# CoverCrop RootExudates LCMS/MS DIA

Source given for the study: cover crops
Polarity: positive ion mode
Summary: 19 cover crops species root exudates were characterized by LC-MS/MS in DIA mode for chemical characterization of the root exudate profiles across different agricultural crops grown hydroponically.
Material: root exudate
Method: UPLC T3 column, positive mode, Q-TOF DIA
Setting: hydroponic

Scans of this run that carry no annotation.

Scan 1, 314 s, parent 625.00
450.2431 100
450.7454 42
331.2093 25
451.2457 12
563.3773 12
133.0866 11
457.2319 8
267.1626 8
447.2349 8
613.3394 8
319.2383 8
185.0845 7
149.0234 7
89.0598 7
458.2283 7
177.1114 6
569.3115 5
510.2467 5
226.1589 5
114.0916 5
84.9602 5
576.4093 5
345.1890 4
523.3075 4
332.2139 4
238.1596 4
207.0662 4
400.2307 4
449.2694 4
279.0947 4
604.4037 3
447.7358 3
498.1693 3
564.3805 3
457.7337 3
201.0472 3

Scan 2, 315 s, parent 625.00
450.2436 100
450.7448 40
331.2096 29
133.0867 12
563.3778 12
451.2461 12
457.2327 10
319.2386 10
613.3407 8
447.2345 8
149.0239 8
510.2460 7
89.0602 7
458.2288 6
177.1118 6
569.3129 5
114.0918 5
332.2134 5
449.2694 5
226.1591 4
267.1628 4
264.1579 4
84.9599 4
279.0941 4
345.1890 4
238.1585 4
137.0703 4
207.0661 4
619.3901 4
201.0472 4
237.1582 4
604.4039 4
185.0848 4
457.7341 3
337.2491 3
564.3827 3

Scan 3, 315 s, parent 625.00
450.2438 100
331.2095 57
450.7452 43
319.2385 19
457.2327 18
133.0868 14
451.2462 13
149.0238 13
563.3774 13
510.2462 11
447.2345 10
332.2131 9
458.2299 9
613.3407 9
337.2486 8
264.1583 8
137.0713 8
114.0917 8
89.0606 8
177.1112 7
449.2697 7
237.1581 7
207.0660 7
457.7352 7
84.9600 7
345.1894 7
569.3122 6
238.1595 6
226.1587 6
124.0779 6
498.1707 6
619.3901 6
279.0934 5
201.0469 5
224.1444 5
604.4037 5

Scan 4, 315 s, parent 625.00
331.2097 100
450.2435 75
319.2381 32
450.7449 31
457.2321 25
149.0236 18
332.2127 16
337.2484 15
264.1575 13
137.0705 13
133.0865 13
510.2466 12
114.0919 12
237.1584 11
563.3766 10
207.0661 10
451.2458 10
457.7354 10
124.0764 9
345.1877 9
449.2700 9
238.1598 9
84.9600 9
226.1587 8
498.1696 8
447.2328 8
224.1448 8
458.2283 7
421.1104 7
279.0941 7
196.1701 7
201.0475 7
89.0602 7
177.1109 7
229.0482 7
273.1671 7

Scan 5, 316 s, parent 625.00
331.2096 100
450.2444 29
319.2383 25
457.2321 17
332.2126 17
337.2491 16
149.0236 15
450.7455 12
264.1584 12
137.0701 11
207.0660 10
114.0917 9
237.1579 9
308.2227 9
229.0486 8
238.1592 8
421.1120 8
345.1888 8
124.0764 8
224.1445 8
449.2720 7
84.9597 7
133.0864 7
498.1709 7
226.1593 7
290.2122 7
385.1486 6
510.2474 6
279.0945 6
457.7360 6
201.0469 6
196.1703 6
273.1682 6
320.2410 5
604.4023 5
563.3760 5

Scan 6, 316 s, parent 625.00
331.2095 100
337.2485 17
319.2385 17
332.2133 16
308.2226 14
149.0233 14
207.0659 10
229.0483 10
450.2450 9
421.1116 9
290.2119 8
114.0916 8
264.1573 8
457.2314 8
137.0701 8
224.1432 8
238.1597 7
84.9603 7
449.2720 6
237.1579 6
345.1895 6
279.0944 6
385.1479 6
226.1582 5
201.0476 5
124.0769 5
498.1698 5
273.1676 5
196.1709 4
351.2247 4
450.7456 4
112.1120 4
133.0867 4
604.4052 4
427.2667 4
125.0599 4

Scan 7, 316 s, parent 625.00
331.2094 100
337.2487 19
308.2227 18
332.2133 16
149.0236 12
207.0663 11
229.0479 11
290.2119 11
421.1109 9
319.2384 9
224.1448 7
114.0920 7
385.1478 7
449.2730 6
238.1594 6
84.9599 6
201.0472 6
279.0941 6
226.1586 5
345.1885 5
457.2292 4
264.1580 4
351.2252 4
237.1568 4
427.2669 4
498.1705 4
329.1935 4
123.0552 4
112.1132 3
338.2524 3
273.1684 3
137.0716 3
413.1801 3
604.4004 3
309.2261 3
499.1660 3

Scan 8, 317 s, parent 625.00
331.2094 100
337.2490 22
308.2224 16
332.2128 15
149.0238 11
290.2117 10
207.0657 9
229.0478 9
385.1472 8
421.1110 8
238.1595 7
449.2714 6
84.9599 6
114.0920 5
224.1443 5
137.0620 5
226.1588 5
279.0942 4
351.2259 4
338.2532 4
201.0464 4
413.1790 4
303.1674 4
345.1884 4
319.2382 4
329.1938 4
499.1664 4
123.0552 3
309.2259 3
418.3054 3
273.1681 3
479.1538 3
112.1123 3
427.2672 3
604.4052 3
481.2769 3

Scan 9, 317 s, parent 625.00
331.2096 100
337.2490 25
332.2131 15
308.2224 10
149.0235 9
229.0477 9
418.3037 8
385.1474 8
238.1591 8
421.1111 7
207.0655 7
290.2115 6
84.9599 6
449.2722 5
338.2517 5
226.1589 5
137.0605 5
413.1785 5
279.0948 4
114.0917 4
303.1678 4
201.0472 4
345.1882 4
329.1938 4
224.1437 3
112.1123 3
133.0866 3
563.3784 3
499.1656 3
351.2243 3
281.1018 3
276.1569 3
347.1782 3
299.1099 2
213.0748 2
479.1549 2

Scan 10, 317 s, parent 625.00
331.2092 100
337.2488 21
332.2127 15
418.3039 14
149.0237 8
238.1589 7
207.0659 6
385.1468 6
229.0472 6
413.1775 5
421.1103 5
137.0606 5
226.1589 5
449.2719 5
308.2214 5
84.9601 5
303.1684 4
338.2521 4
201.0467 4
279.0938 4
329.1927 4
114.0914 4
345.1884 3
563.3789 3
419.3072 3
290.2116 3
331.3939 3
276.1567 2
347.1786 2
133.0860 2
499.1661 2
567.3335 2
224.1438 2
471.7462 2
112.1121 2
479.1539 2

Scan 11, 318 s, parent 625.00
331.2095 100
418.3039 20
332.2132 16
337.2487 14
149.0236 8
238.1594 8
413.1785 6
137.0600 5
226.1593 5
229.0475 5
419.3065 5
207.0653 5
421.1105 4
84.9599 4
329.1926 4
449.2716 4
279.0939 4
563.3776 4
114.0914 4
303.1690 3
385.1474 3
201.0470 3
345.1882 3
471.7467 3
331.3940 3
133.0869 3
338.2516 3
472.2548 3
396.3212 3
276.1580 2
378.3117 2
479.1537 2
112.1126 2
588.4108 2
455.1316 2
333.2160 2

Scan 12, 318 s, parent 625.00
331.2093 100
418.3042 32
332.2130 16
337.2482 8
149.0239 8
238.1591 7
419.3070 7
472.2523 6
137.0601 6
413.1790 5
226.1590 5
329.1931 5
563.3770 5
207.0660 5
229.0473 4
396.3215 4
471.7458 4
84.9601 4
378.3106 4
114.0916 4
449.2721 4
421.1102 4
201.0472 4
279.0938 3
133.0865 3
345.1880 3
331.3939 3
254.2117 3
303.1670 3
333.2159 3
472.7566 2
464.3079 2
276.1576 2
112.1132 2
619.3896 2
479.1529 2

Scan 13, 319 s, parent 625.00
331.2096 100
418.3044 41
472.2545 16
332.2130 15
419.3081 10
238.1592 9
149.0237 8
329.1936 7
563.3779 7
472.7576 6
471.7446 6
396.3219 6
226.1588 5
378.3112 5
137.0604 5
114.0916 5
207.0656 4
84.9598 4
449.2719 4
413.1795 4
133.0864 4
337.2481 4
479.2461 4
279.0947 4
201.0468 3
464.3084 3
229.0479 3
254.2118 3
345.1880 3
499.1656 3
479.1532 3
331.3942 3
588.4091 3
333.2145 3
421.1102 2
112.1123 2

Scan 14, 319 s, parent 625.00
331.2094 100
418.3046 44
472.2556 28
332.2131 16
472.7583 12
419.3070 10
149.0239 9
238.1595 9
329.1934 9
563.3776 7
396.3228 7
226.1595 6
471.7465 6
378.3113 6
479.2462 6
133.0871 6
449.2736 5
114.0918 5
84.9599 5
279.0946 4
464.3089 4
473.2593 4
207.0661 4
479.1542 4
201.0469 4
137.0607 4
184.0746 3
480.2427 3
345.1881 3
588.4086 3
499.1669 3
567.3346 3
254.2106 3
229.0473 3
112.1122 3
89.0598 3

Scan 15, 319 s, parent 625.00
331.2092 100
472.2559 42
418.3041 33
472.7578 17
332.2132 16
329.1942 11
238.1591 8
226.1591 8
419.3076 8
149.0240 8
563.3769 8
479.2449 6
133.0867 6
473.2581 6
114.0919 5
84.9604 5
449.2726 4
396.3212 4
464.3088 4
378.3103 4
471.7463 4
279.0934 4
469.2463 4
480.2424 4
184.0738 4
201.0463 4
479.1527 4
207.0658 3
567.3339 3
89.0602 3
613.3380 3
588.4098 3
397.2122 3
177.1127 3
451.2788 3
240.1748 3

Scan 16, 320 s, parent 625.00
331.2090 100
472.2558 55
472.7579 25
418.3045 20
332.2134 17
329.1930 10
226.1587 9
563.3774 8
479.2448 7
473.2590 7
238.1594 7
133.0862 6
149.0236 5
469.2462 5
419.3069 5
480.2419 5
114.0917 5
449.2725 5
84.9602 4
279.0938 4
464.3083 4
567.3348 4
201.0467 4
89.0598 4
613.3384 3
240.1739 3
451.2788 3
397.2115 3
479.7474 3
479.1523 3
441.2022 3
177.1114 3
396.3214 3
588.4081 3
378.3107 3
207.0664 3

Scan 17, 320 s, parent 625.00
331.2093 100
472.2562 88
472.7584 38
332.2130 16
418.3048 12
329.1938 12
473.2595 11
226.1593 11
133.0866 9
479.2453 8
469.2464 8
563.3775 7
480.2413 7
238.1592 6
114.0919 5
149.0244 5
89.0603 5
449.2710 5
279.0947 5
613.3385 5
84.9599 5
240.1760 5
417.3109 4
464.3083 4
451.2800 4
177.1125 4
567.3356 4
201.0466 4
479.7479 3
210.1240 3
569.3132 3
441.2022 3
517.3358 3
144.0771 3
397.2123 3
419.3077 3

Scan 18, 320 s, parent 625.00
472.2560 100
331.2094 74
472.7581 44
473.2599 13
332.2130 12
329.1936 11
133.0866 10
469.2456 9
226.1593 9
479.2461 8
480.2418 7
563.3771 6
89.0599 6
418.3063 5
238.1595 5
449.2719 5
613.3387 5
177.1126 4
84.9599 4
417.3107 4
279.0943 4
114.0917 4
240.1748 4
201.0474 4
464.3090 4
479.7480 4
210.1247 3
567.3331 3
149.0244 3
473.7608 3
144.0771 3
469.7502 3
480.7439 3
517.3339 3
451.2773 3
569.3125 3

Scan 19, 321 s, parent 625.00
472.2557 100
331.2091 61
472.7581 44
473.2592 13
329.1933 13
479.2455 11
133.0869 10
332.2123 9
469.2445 9
480.2422 8
226.1581 7
238.1593 6
89.0598 6
449.2722 5
84.9601 5
613.3378 5
177.1121 5
563.3774 5
479.7471 4
417.3110 4
201.0473 4
240.1750 4
279.0941 4
114.0917 4
149.0237 3
569.3109 3
144.0771 3
567.3356 3
469.7496 3
473.7607 3
480.7431 3
472.4757 3
418.3063 2
112.1123 2
464.3098 2
431.2244 2

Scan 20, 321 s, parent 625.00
472.2559 100
331.2093 67
472.7584 42
479.2462 22
329.1935 19
473.2593 12
133.0867 12
332.2126 10
238.1597 10
469.2458 9
480.2430 9
479.7487 8
84.9602 8
449.2723 8
226.1589 7
613.3367 6
201.0469 6
240.1753 6
114.0922 6
563.3771 6
279.0935 6
89.0600 6
177.1117 5
210.1275 4
417.3107 4
431.2249 4
567.3347 4
149.0240 4
112.1125 4
505.2614 4
91.0550 3
345.1891 3
479.1536 3
144.0759 3
480.7446 3
330.1971 3

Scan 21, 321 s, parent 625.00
331.2095 100
472.2563 91
472.7587 38
479.2458 37
329.1939 30
238.1595 21
332.2131 16
84.9598 14
133.0871 14
479.7482 14
449.2731 13
226.1593 12
473.2586 11
279.0938 11
240.1755 11
201.0473 11
114.0920 10
480.2440 10
563.3779 9
469.2453 9
576.4089 8
431.2253 8
505.2620 8
387.1995 8
397.1462 8
567.3355 7
112.1123 7
149.0241 7
210.1265 7
89.0607 7
321.1689 6
479.1542 6
613.3376 6
345.1874 6
481.2708 6
207.0667 6

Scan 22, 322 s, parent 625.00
331.2096 100
472.2562 45
479.2463 30
238.1589 30
329.1934 29
472.7584 20
332.2141 16
84.9602 16
449.2724 15
240.1761 15
563.3777 15
387.2001 14
226.1589 14
279.0934 13
201.0473 12
133.0867 12
576.4090 11
479.7470 11
114.0915 11
567.3336 11
505.2610 9
210.1292 9
397.1465 9
112.1120 9
149.0239 8
321.1685 8
255.2436 8
603.2623 7
431.2245 7
239.1636 7
480.2431 7
345.1872 7
207.0664 7
413.1811 7
588.4098 7
479.1537 6

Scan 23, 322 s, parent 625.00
331.2096 100
238.1593 50
329.1939 33
387.1982 24
226.1592 23
472.2558 22
576.4097 22
449.2731 22
84.9600 21
563.3782 21
479.2458 20
240.1748 18
279.0938 17
567.3349 17
201.0468 17
255.2433 15
332.2134 15
114.0918 14
133.0872 14
112.1127 12
321.1667 11
239.1628 10
397.1464 10
472.7601 9
503.3378 9
230.1912 9
207.0673 9
413.1795 9
210.1263 9
603.2639 9
149.0235 9
577.4107 8
354.1945 8
479.7462 8
493.2982 8
505.2591 8

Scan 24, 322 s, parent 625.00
331.2096 100
238.1595 78
387.1992 48
226.1595 48
329.1936 48
576.4100 41
449.2715 34
84.9602 34
255.2438 32
567.3344 31
563.3777 29
240.1745 28
279.0943 25
201.0477 24
114.0926 24
503.3377 23
321.1684 21
133.0867 20
479.2456 18
239.1629 18
332.2144 18
112.1124 16
577.4089 16
91.0547 16
210.1281 15
354.1938 15
149.0240 15
337.2486 14
472.2562 14
230.1912 13
435.2160 13
194.0959 13
249.1492 13
100.1124 13
207.0671 13
195.1050 12

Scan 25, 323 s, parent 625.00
331.2093 100
238.1591 96
387.1992 85
226.1595 76
255.2434 71
576.4094 64
449.2729 54
329.1936 52
84.9597 42
503.3373 40
279.0944 39
567.3337 39
321.1686 38
201.0467 34
114.0918 33
240.1757 32
563.3781 31
359.2311 28
277.2258 28
112.1127 26
210.1301 25
428.2266 24
337.2482 24
133.0864 24
100.1130 23
249.1502 22
207.0675 22
577.4106 21
230.1906 21
239.1619 20
149.0240 20
595.3289 19
91.0552 19
354.1939 18
332.2132 18
242.1906 17

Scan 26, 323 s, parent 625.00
255.2441 100
387.1993 93
331.2094 90
238.1589 83
226.1596 81
576.4089 72
449.2734 67
329.1942 51
84.9603 49
279.0944 44
201.0472 39
321.1687 38
503.3372 38
359.2312 38
277.2263 37
114.0914 37
337.2484 35
567.3358 35
435.2197 31
133.0864 30
112.1123 29
240.1754 27
100.1129 27
577.4118 26
428.2258 26
542.1979 26
230.1912 25
493.7594 25
563.3781 24
149.0241 23
493.2980 23
249.1501 22
388.2032 22
242.1925 22
207.0674 21
494.2603 21

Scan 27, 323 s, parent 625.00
255.2432 100
387.1985 86
331.2092 78
238.1583 74
226.1593 73
576.4094 71
449.2724 67
84.9600 58
279.0934 56
201.0476 53
329.1924 49
114.0912 44
493.7601 41
359.2311 40
321.1686 39
413.1791 39
494.2647 38
435.2178 37
247.2169 37
112.1125 37
337.2497 35
277.2254 34
444.2568 34
567.3337 33
100.1124 31
493.2976 30
230.1918 29
542.1974 29
240.1742 28
577.4066 28
133.0858 28
428.2278 26
503.3362 26
265.1081 25
207.0657 25
91.0547 24

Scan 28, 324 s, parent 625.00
247.2176 100
494.2677 93
449.2729 74
255.2435 70
493.7596 62
331.2095 59
226.1594 56
84.9603 54
576.4089 51
387.1992 51
238.1594 48
413.1781 47
165.1382 46
279.0936 45
444.2562 44
201.0466 43
114.0918 39
329.1912 36
83.0605 35
435.2285 35
494.7703 34
493.2982 34
321.1675 33
112.1123 33
133.0866 32
501.2594 32
230.1911 30
451.2768 29
542.1949 29
567.3353 27
359.2309 26
207.0661 26
265.1071 25
337.2486 24
577.4070 23
149.0241 23

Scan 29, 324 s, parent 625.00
494.2684 100
247.2175 96
494.7708 43
165.1386 42
493.7597 41
83.0605 39
449.2732 33
413.1802 33
84.9604 29
279.0941 28
331.2097 26
576.4086 23
114.0917 22
201.0466 22
501.2591 22
451.2777 21
444.2560 21
226.1591 20
133.0867 20
493.2978 19
238.1598 19
255.2436 18
248.2205 17
387.2005 17
112.1124 16
542.1953 16
329.1918 16
265.1083 15
495.2729 15
577.4022 14
230.1924 14
567.3365 13
375.2333 13
207.0660 13
435.2361 12
91.0543 11

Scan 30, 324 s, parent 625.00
494.2690 100
247.2174 86
494.7711 42
165.1387 37
83.0607 30
413.1786 25
493.7597 21
501.2569 16
84.9602 16
248.2207 15
133.0871 15
451.2782 14
449.2726 13
331.2083 13
495.2714 13
542.1964 12
201.0475 12
279.0940 12
493.2979 11
238.1601 11
576.4083 10
226.1603 10
114.0916 10
112.1125 10
444.2570 9
281.1794 9
502.2560 9
329.1923 9
577.3977 8
435.2344 8
491.2621 7
230.1919 7
501.7588 7
375.2351 7
177.1122 7
265.1087 7
